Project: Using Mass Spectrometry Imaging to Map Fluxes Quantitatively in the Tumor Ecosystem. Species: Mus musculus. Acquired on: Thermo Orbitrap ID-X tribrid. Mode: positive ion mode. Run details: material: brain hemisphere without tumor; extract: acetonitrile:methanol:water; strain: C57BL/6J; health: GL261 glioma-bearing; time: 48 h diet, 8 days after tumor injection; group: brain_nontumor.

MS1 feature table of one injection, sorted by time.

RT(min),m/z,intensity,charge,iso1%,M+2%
11.73,100.076,6.8e3,-,-,-
11.73,191.091,6.5e3,-,-,-
11.73,132.102,6.2e3,-,-,-
11.73,99.055,5.5e3,-,-,-
11.73,111.092,5.2e3,-,-,-
11.73,199.987,5.0e3,-,-,-
11.73,317.015,4.4e3,-,-,-
11.73,105.055,4.0e3,-,-,-
11.73,159.113,3.7e3,-,-,-
11.73,592.825,3.7e3,-,-,-
11.73,134.012,3.3e3,-,-,-
11.73,529.903,2.6e3,-,-,-
11.73,629.838,2.6e3,-,-,-
11.73,172.097,2.3e3,-,-,-
11.76,146.980,6.1e4,-,-,-
11.76,81.045,4.2e4,-,-,-
11.76,103.956,8.8e3,-,-,-
11.76,236.934,5.8e3,-,-,-
11.76,111.055,4.6e3,-,-,-
11.76,95.060,4.6e3,-,-,-
11.76,125.071,3.8e3,-,-,-
11.76,152.057,2.8e3,-,-,-
11.79,212.092,6.8e4,-,-,-
11.79,103.075,6.9e3,-,-,-
11.79,86.096,4.3e3,-,-,-
11.79,109.076,3.3e3,-,-,-
11.82,83.060,7.0e3,-,-,-
11.82,214.927,5.7e3,-,-,-
11.82,213.073,4.6e3,-,-,-
11.82,164.067,4.3e3,-,-,-
11.82,78.009,3.0e3,-,-,-
11.82,588.838,2.7e3,-,-,-
11.86,130.159,1.4e4,-,-,-
11.86,112.051,1.1e4,-,-,-
11.86,154.086,8.5e3,-,-,-
11.86,132.102,7.7e3,-,-,-
11.86,88.076,6.2e3,-,-,-
11.86,393.920,5.4e3,-,-,-
11.89,72.081,5.5e3,-,-,-
11.89,86.060,5.3e3,-,-,-
11.89,163.133,4.4e3,-,-,-
11.89,151.096,3.3e3,-,-,-
11.89,434.871,2.5e3,-,-,-
11.89,136.076,2.4e3,-,-,-
11.92,157.028,5.5e3,-,-,-
11.92,139.018,5.3e3,-,-,-
11.92,152.057,3.0e3,-,-,-
11.92,196.133,2.6e3,-,-,-
11.95,104.037,7.1e3,-,-,-
11.95,131.118,6.9e3,-,-,-
11.95,100.076,6.4e3,-,-,-
11.95,123.040,5.4e3,-,-,-
11.95,102.055,3.7e3,-,-,-
11.95,104.107,2.6e3,-,-,-
11.99,160.076,4.5e4,1,11,-
11.99,178.975,1.4e4,-,-,-
11.99,177.975,1.1e4,-,-,-
11.99,162.009,5.5e3,-,-,-
11.99,88.076,5.0e3,-,-,-
11.99,116.071,4.9e3,-,-,-
11.99,99.055,4.2e3,-,-,-
11.99,118.086,3.8e3,-,-,-
11.99,110.071,3.1e3,-,-,-
11.99,189.123,2.7e3,-,-,-
11.99,169.086,2.4e3,-,-,-
12.02,158.154,6.9e3,-,-,-
12.02,572.850,5.7e3,-,-,-
12.02,97.991,4.3e3,-,-,-
12.02,86.096,4.1e3,-,-,-
12.02,127.087,2.6e3,-,-,-
12.05,190.107,8.9e3,-,-,-
12.05,83.060,6.0e3,-,-,-
12.05,89.060,5.8e3,-,-,-
12.05,273.955,5.2e3,-,-,-
12.05,95.060,5.1e3,-,-,-
12.05,113.107,4.8e3,-,-,-
12.05,213.073,4.3e3,-,-,-
12.05,69.033,3.1e3,-,-,-
12.05,151.087,2.3e3,-,-,-
12.08,105.055,5.1e3,-,-,-
12.08,115.087,5.0e3,-,-,-
12.08,177.102,4.8e3,-,-,-
12.08,116.002,4.2e3,-,-,-
12.08,173.081,4.0e3,-,-,-
12.08,84.044,3.9e3,-,-,-
12.08,102.055,2.9e3,-,-,-
12.12,158.958,1.3e4,-,-,-
12.12,427.378,2.5e3,-,-,-
12.12,204.088,2.5e3,-,-,-
12.15,374.909,5.9e3,-,-,-
12.18,102.055,4.3e3,-,-,-
12.18,113.071,3.5e3,-,-,-
12.18,126.055,2.5e3,-,-,-
12.21,112.051,9.7e3,-,-,-
12.21,141.051,7.6e3,-,-,-
12.21,83.060,7.3e3,-,-,-
12.21,131.118,6.9e3,-,-,-
12.21,116.071,6.4e3,-,-,-
12.21,139.123,5.9e3,-,-,-
12.21,162.009,5.9e3,-,-,-
12.21,72.081,5.6e3,-,-,-
12.21,152.071,5.1e3,-,-,-
12.21,103.075,5.0e3,-,-,-
12.21,145.985,4.9e3,-,-,-
12.21,86.096,4.9e3,-,-,-
12.21,116.143,3.9e3,-,-,-
12.21,166.086,3.6e3,-,-,-
12.21,182.077,3.1e3,-,-,-
12.21,214.087,3.0e3,-,-,-
12.25,158.959,2.4e4,-,-,-
12.25,74.096,2.4e4,-,-,-
12.25,236.934,6.7e3,-,-,-
12.25,374.895,3.4e3,-,-,-
12.25,177.102,3.0e3,-,-,-
12.28,95.060,4.5e3,-,-,-
12.28,296.917,2.3e3,-,-,-
12.31,352.928,3.0e4,-,-,-
12.31,100.076,6.3e3,-,-,-
12.31,103.956,5.5e3,-,-,-
12.31,100.024,4.4e3,-,-,-
12.31,96.044,3.6e3,-,-,-
12.31,100.112,2.8e3,-,-,-
12.34,190.107,1.0e4,-,-,-
12.34,114.091,7.1e3,-,-,-
12.34,99.055,4.7e3,-,-,-
12.34,139.018,3.8e3,-,-,-
12.34,93.045,3.3e3,-,-,-
12.34,397.993,2.8e3,-,-,-
12.38,113.107,6.1e3,-,-,-
12.38,188.070,5.0e3,-,-,-
12.38,435.930,2.3e3,-,-,-
12.41,74.096,7.3e4,-,-,-
12.41,116.002,4.2e3,-,-,-
12.41,476.852,2.6e3,-,-,-
12.41,78.009,2.6e3,-,-,-
12.44,177.975,9.7e3,-,-,-
12.44,132.102,7.4e3,-,-,-
12.44,83.060,7.0e3,-,-,-
12.44,105.045,6.7e3,-,-,-
12.44,123.100,6.6e3,-,-,-
12.44,145.985,5.8e3,-,-,-
12.44,91.054,5.2e3,-,-,-
12.44,86.060,5.0e3,-,-,-
12.44,202.924,5.0e3,-,-,-
12.44,93.040,4.6e3,-,-,-
12.44,128.953,3.4e3,-,-,-
12.44,151.096,3.0e3,-,-,-
12.44,103.131,2.5e3,-,-,-
12.44,90.055,2.3e3,-,-,-
12.44,612.782,2.3e3,-,-,-
12.48,139.050,3.2e3,-,-,-
12.48,120.081,2.9e3,-,-,-
12.48,290.269,2.6e3,-,-,-
12.51,146.980,8.3e4,-,-,-
12.51,352.928,3.2e4,-,-,-
12.51,198.950,3.0e4,-,-,-
12.51,122.095,2.1e4,-,-,-
12.51,146.979,1.5e4,-,-,-
12.51,115.087,4.4e3,-,-,-
12.51,130.966,4.4e3,-,-,-
12.51,158.957,3.7e3,-,-,-
12.51,151.087,2.4e3,-,-,-
12.54,80.050,1.2e4,-,-,-
12.54,114.091,8.4e3,-,-,-
12.54,233.915,7.6e3,-,-,-
12.54,141.051,7.6e3,-,-,-
12.54,139.123,7.5e3,-,-,-
12.54,104.037,7.3e3,-,-,-
12.54,100.076,7.2e3,-,-,-
12.54,188.070,6.1e3,-,-,-
12.54,139.018,5.7e3,-,-,-
12.54,89.060,5.6e3,-,-,-
12.54,102.055,4.6e3,-,-,-
12.54,203.139,4.4e3,-,-,-
12.54,199.180,4.3e3,-,-,-
12.54,184.073,4.2e3,-,-,-
12.54,130.050,4.0e3,-,-,-
12.54,110.071,3.5e3,-,-,-
12.54,284.197,3.4e3,-,-,-
12.57,74.096,7.3e4,-,-,-
12.57,416.873,3.5e4,-,-,-
12.57,104.071,2.8e4,-,-,-
12.57,136.062,2.6e4,-,-,-
12.57,574.827,2.5e4,-,-,-
12.57,376.893,1.4e4,-,-,-
12.57,145.134,1.3e4,-,-,-
12.57,112.051,1.2e4,-,-,-
12.57,396.887,1.1e4,-,-,-
12.57,177.975,1.1e4,-,-,-
12.57,121.086,1.1e4,-,-,-
12.57,552.857,8.0e3,-,-,-
12.57,88.076,7.6e3,-,-,-
12.57,158.154,7.6e3,-,-,-
12.57,105.045,7.0e3,-,-,-
12.57,86.060,7.0e3,-,-,-
12.57,123.080,6.8e3,-,-,-
12.57,235.913,6.6e3,-,-,-
12.57,145.986,6.6e3,-,-,-
12.57,137.060,6.6e3,-,-,-
12.57,213.073,5.7e3,-,-,-
